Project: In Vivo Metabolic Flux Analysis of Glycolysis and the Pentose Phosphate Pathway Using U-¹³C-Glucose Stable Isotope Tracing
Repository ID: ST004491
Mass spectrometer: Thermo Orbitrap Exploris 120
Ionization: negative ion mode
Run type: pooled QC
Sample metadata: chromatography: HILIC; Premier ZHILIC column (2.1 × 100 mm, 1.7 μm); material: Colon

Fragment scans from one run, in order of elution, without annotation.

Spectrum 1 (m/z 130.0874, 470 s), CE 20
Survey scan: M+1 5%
(97.5428,2); (114.7860,3); (130.0874,100)

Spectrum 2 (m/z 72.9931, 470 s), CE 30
(72.6992,2); (72.9930,6); (73.0295,100)

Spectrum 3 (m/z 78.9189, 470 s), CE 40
(54.9356,5); (55.2195,5); (56.4848,5); (76.5571,5); (78.9188,100)

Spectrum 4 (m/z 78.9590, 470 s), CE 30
(57.4525,6); (60.5376,6); (64.1814,6); (73.6212,6); (78.9591,100)

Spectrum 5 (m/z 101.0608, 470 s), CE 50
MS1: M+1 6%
(60.0496,12); (86.0691,11); (101.0609,100)

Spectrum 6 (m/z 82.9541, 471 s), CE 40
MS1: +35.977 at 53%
(71.0895,7); (82.9542,100)

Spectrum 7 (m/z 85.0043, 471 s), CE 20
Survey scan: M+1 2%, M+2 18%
(50.3632,86); (55.1573,87); (73.5215,100)

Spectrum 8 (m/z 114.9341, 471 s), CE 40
(71.0139,7); (97.9313,22); (104.1155,2); (114.9342,100)

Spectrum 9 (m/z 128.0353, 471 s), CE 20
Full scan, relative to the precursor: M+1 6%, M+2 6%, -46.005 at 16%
(52.7012,3); (82.7427,3); (107.0675,4); (110.4380,3); (128.0353,100)

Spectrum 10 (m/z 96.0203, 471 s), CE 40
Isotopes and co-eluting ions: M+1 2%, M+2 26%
(50.2708,2); (81.4401,2); (81.8111,2); (93.2172,2); (96.0204,100)

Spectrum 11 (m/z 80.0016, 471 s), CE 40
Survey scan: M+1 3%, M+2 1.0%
(58.1039,3); (58.5192,2); (62.4682,2); (64.6820,3); (74.8350,3); (80.0016,100)

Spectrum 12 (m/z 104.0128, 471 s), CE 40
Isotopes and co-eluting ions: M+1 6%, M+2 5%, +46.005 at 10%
(85.2605,6); (89.0538,5); (104.0129,100)

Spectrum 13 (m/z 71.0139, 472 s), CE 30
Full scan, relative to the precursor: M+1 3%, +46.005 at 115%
(52.7384,21); (71.0141,100)

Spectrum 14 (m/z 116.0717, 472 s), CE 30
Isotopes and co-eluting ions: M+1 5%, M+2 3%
(99.9258,95); (116.0716,100)

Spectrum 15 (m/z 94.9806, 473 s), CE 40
(54.0527,6); (76.9701,100); (94.9809,81)

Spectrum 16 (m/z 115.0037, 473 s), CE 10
(71.0138,100); (115.0038,55)

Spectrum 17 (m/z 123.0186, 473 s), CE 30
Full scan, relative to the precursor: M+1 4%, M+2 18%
(66.9368,22); (79.9577,100); (102.6586,26); (120.8242,22)

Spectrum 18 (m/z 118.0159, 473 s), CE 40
(66.0098,9); (74.0247,6); (90.0099,33); (100.9259,91); (103.0990,4); (118.0160,100)

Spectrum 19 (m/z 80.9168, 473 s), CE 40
(55.4217,5); (57.4726,5); (80.9169,100)

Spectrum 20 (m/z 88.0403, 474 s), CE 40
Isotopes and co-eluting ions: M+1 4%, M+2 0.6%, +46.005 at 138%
(88.0404,100)

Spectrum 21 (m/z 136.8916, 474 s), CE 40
(93.0353,5); (99.9259,5); (136.8919,100)

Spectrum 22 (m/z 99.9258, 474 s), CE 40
(50.9174,9); (52.6018,8); (58.4945,8); (75.0425,8); (76.3997,10); (99.9260,100)

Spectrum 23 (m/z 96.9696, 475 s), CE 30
(61.0691,7); (74.0083,6); (78.9592,100); (96.9700,66)

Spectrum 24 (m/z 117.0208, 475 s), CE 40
(99.9258,100); (117.0208,14)

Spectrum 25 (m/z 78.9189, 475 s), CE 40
(62.2331,4); (78.9189,100)

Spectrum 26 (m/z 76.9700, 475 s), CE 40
(72.5331,22); (76.9702,100)

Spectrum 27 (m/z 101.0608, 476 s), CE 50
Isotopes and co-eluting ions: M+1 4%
(91.2844,12); (101.0610,100)

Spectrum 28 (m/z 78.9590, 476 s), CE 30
(50.9253,7); (62.0463,7); (78.9591,100)

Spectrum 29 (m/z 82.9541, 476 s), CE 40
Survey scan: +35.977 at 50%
(54.2907,6); (82.9541,100)

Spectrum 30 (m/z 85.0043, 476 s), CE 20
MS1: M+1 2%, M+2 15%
(54.1507,94); (78.3294,100)

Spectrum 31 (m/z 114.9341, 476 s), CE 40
(68.0008,2); (71.0140,6); (83.8737,2); (92.0538,2); (97.9314,20); (101.0569,2); (114.9342,100)

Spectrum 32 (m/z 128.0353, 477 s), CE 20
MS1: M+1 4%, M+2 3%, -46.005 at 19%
(72.7549,3); (105.5000,3); (128.0353,100)

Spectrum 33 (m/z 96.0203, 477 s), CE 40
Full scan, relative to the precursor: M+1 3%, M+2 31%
(55.6401,3); (66.2596,2); (75.8227,2); (78.9586,4); (79.0767,3); (96.0204,100)

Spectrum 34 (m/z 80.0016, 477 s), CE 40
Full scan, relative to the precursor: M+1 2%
(62.0269,3); (80.0017,100)

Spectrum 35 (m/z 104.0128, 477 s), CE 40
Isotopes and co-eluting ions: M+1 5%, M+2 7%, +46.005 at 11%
(70.6521,5); (104.0128,100)

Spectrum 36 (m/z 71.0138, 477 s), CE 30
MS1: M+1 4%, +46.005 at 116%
(63.8363,26); (71.0139,100)

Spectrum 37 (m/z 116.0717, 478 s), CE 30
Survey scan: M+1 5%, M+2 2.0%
(99.9259,93); (116.0720,100)

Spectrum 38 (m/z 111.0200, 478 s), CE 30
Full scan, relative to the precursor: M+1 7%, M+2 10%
(55.0189,18); (67.0189,22); (111.0202,100)

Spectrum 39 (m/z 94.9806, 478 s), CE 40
(76.9701,100); (94.9807,82)

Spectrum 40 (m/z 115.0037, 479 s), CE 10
(71.0138,100); (115.0037,45)

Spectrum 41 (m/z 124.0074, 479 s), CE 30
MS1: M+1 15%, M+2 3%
(68.9986,7); (79.9574,40); (93.0986,7); (124.0074,100)

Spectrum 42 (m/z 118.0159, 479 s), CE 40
(66.0097,8); (74.0248,12); (90.0097,28); (100.9259,95); (118.0159,100)

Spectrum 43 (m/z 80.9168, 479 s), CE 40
(57.0309,3); (66.0472,3); (77.9661,4); (80.9169,100)

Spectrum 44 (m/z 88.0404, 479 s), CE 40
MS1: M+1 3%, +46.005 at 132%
(62.9860,4); (88.0404,100)

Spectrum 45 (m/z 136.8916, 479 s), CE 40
(60.0054,5); (66.0099,6); (79.9572,4); (93.0349,6); (93.0463,5); (99.9253,4); (118.9532,4); (136.8917,100)

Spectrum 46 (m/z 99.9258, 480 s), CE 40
(53.7413,10); (65.2869,8); (76.5668,7); (79.5465,8); (94.1310,7); (99.9258,100)

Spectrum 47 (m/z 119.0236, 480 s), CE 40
(60.9753,11); (61.9885,8); (66.0098,63); (76.9701,100); (92.0129,12); (93.0206,13); (94.9807,22); (101.0064,12);
(101.9237,31)

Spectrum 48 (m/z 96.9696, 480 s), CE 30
(78.9592,100); (80.0733,7); (96.9699,68)

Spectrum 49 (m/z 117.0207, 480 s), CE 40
(99.9258,100); (117.0207,13)

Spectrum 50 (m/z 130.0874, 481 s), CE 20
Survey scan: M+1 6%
(61.2828,3); (130.0876,100)

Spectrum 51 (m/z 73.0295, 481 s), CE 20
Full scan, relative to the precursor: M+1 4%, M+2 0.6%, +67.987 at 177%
(53.7203,100); (67.0190,99)

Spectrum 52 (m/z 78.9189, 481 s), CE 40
(60.4032,5); (78.9190,100)

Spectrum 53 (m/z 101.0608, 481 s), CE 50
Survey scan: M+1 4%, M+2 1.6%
(50.7726,13); (92.7460,12); (101.0609,100)

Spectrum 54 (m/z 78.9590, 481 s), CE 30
(50.0966,6); (78.9591,100)

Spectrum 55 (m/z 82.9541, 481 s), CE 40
(56.6607,6); (59.3366,7); (70.7485,5); (82.9542,100)

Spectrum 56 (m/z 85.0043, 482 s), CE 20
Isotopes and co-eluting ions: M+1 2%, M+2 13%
(50.8770,88); (52.9896,93); (57.0071,100); (64.5935,100); (78.8353,94)

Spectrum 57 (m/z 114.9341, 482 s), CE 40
(71.0139,4); (92.9925,2); (97.9314,25); (112.0371,2); (114.9342,100)

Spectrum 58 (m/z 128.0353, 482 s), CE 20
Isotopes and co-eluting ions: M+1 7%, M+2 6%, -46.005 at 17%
(91.8917,4); (112.8417,4); (128.0354,100)

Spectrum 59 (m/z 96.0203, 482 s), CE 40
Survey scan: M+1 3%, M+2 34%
(62.3606,2); (84.4216,2); (96.0204,100)

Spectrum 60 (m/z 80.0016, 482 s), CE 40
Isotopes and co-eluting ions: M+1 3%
(62.8451,3); (80.0017,100)
